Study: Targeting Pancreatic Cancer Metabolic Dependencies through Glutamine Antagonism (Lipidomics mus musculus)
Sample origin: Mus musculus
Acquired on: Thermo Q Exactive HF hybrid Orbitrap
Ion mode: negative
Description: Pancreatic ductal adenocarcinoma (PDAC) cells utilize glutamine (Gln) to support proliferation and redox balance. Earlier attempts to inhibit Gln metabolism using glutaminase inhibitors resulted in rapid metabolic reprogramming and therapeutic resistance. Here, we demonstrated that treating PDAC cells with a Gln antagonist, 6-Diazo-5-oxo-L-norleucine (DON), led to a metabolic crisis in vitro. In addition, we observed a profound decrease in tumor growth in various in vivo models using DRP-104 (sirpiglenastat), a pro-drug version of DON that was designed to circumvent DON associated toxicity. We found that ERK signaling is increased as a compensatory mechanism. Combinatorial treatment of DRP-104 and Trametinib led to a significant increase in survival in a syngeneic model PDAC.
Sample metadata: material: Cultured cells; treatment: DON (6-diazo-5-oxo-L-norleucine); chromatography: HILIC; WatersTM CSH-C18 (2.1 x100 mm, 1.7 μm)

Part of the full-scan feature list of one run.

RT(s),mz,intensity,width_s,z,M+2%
783,900.6339,1.5e4,6,1,-
783,580.4947,1.0e4,8,-,-
783,534.4889,6.5e3,6,-,-
784,570.4657,3.7e4,8,1,43
784,826.5974,3.4e4,9,1,-
784,772.4673,1.8e4,9,1,-
784,818.5483,1.3e4,13,-,-
784,393.2940,1.1e4,48,-,-
784,995.5854,6.2e3,8,1,-
784,848.5746,6.0e3,23,-,-
785,796.5113,6.4e4,8,1,10
785,1037.5565,2.5e4,6,1,-
785,799.4860,2.2e4,8,1,-
785,878.5148,2.1e4,8,1,-
785,1119.5591,2.0e4,6,1,-
785,1027.5280,1.6e4,6,-,-
785,864.4984,1.5e4,6,1,-
785,1054.5466,1.5e4,5,-,-
785,1133.5759,1.5e4,6,-,-
785,782.4957,1.3e4,6,1,-
785,985.5332,1.2e4,6,1,-
785,777.5038,1.1e4,5,-,-
785,960.5178,7.7e3,6,-,-
785,946.5023,7.0e3,9,-,-
785,834.4579,6.6e3,6,-,-
785,812.5813,6.1e3,8,-,-
787,1051.5719,5.0e4,6,1,21
787,972.5433,3.9e4,6,1,15
787,945.5246,3.8e4,6,1,44
787,836.5815,2.8e4,8,1,-
787,955.5526,2.1e4,6,1,-
787,932.6001,1.6e4,8,1,-
787,918.5842,1.3e4,6,1,-
787,1007.5154,1.2e4,6,1,-
787,826.5533,1.0e4,8,1,-
787,1030.5013,9.7e3,5,-,-
787,1045.5546,9.5e3,6,-,-
787,1000.5862,7.4e3,6,-,-
787,569.2294,6.3e3,30,-,-
787,1109.5296,6.2e3,5,-,-
788,790.5607,6.3e4,9,1,9
788,776.5446,1.1e4,5,-,-
788,853.5724,1.1e4,8,-,-
788,1259.7995,9.8e3,6,-,-
788,733.5392,7.0e3,8,-,-
789,854.5925,1.3e4,10,1,-
790,846.5271,6.8e4,8,1,16
790,800.5815,4.2e4,11,1,13
790,866.5923,3.8e4,8,1,-
790,849.5021,2.3e4,8,1,-
790,832.5111,1.8e4,5,1,-
790,914.5142,1.3e4,8,1,-
790,696.4977,1.1e4,6,-,-
790,926.6498,7.8e3,5,1,-
790,827.5198,7.6e3,6,-,-
790,996.5168,6.9e3,8,-,-
790,904.4861,6.9e3,8,-,-
790,859.5711,6.8e3,5,-,-
790,931.5054,6.6e3,5,-,-
790,884.4726,6.6e3,9,-,-
790,1010.5333,6.1e3,10,-,-
792,822.4828,2.6e4,6,1,23
792,928.5306,2.0e4,8,1,-
792,850.6185,1.2e4,5,1,-
792,837.5507,1.1e4,5,-,-
792,1233.7834,6.0e3,5,1,-
793,546.4656,5.9e4,8,1,33
793,570.5102,4.5e4,7,1,-
793,688.4924,2.4e4,14,1,-
793,556.4944,2.0e4,6,1,-
793,510.4885,7.4e3,5,-,-
794,875.5658,5.0e4,7,1,-
794,710.5132,3.0e4,7,1,-
794,862.5971,2.8e4,7,-,-
794,944.6000,1.5e4,7,1,-
794,879.5872,1.1e4,7,-,-
794,852.5712,9.1e3,9,-,-
796,838.5601,4.6e4,7,1,19
796,760.5497,4.4e4,7,1,-
796,790.5393,4.2e4,9,1,-
796,353.3421,4.2e4,7,1,-
796,856.5681,2.9e4,7,1,-
796,842.5538,2.1e4,7,-,-
796,958.6156,1.8e4,8,1,-
796,777.5407,1.6e4,13,1,-
796,924.5564,1.0e4,5,-,-
796,860.5428,1.0e4,4,-,-
796,955.5925,5.8e3,13,-,-
797,787.5755,6.9e4,7,1,23
797,961.6106,3.8e4,7,1,-
797,869.5786,3.1e4,6,1,-
797,975.6262,2.6e4,6,1,-
797,896.5974,2.5e4,6,-,-
797,737.5826,2.2e4,6,-,-
797,1043.6132,1.9e4,6,-,-
797,847.5704,1.7e4,7,-,-
797,796.5981,1.7e4,7,-,-
797,947.5955,1.6e4,6,1,-
797,849.5652,1.6e4,6,-,-
797,865.5919,1.3e4,4,-,-
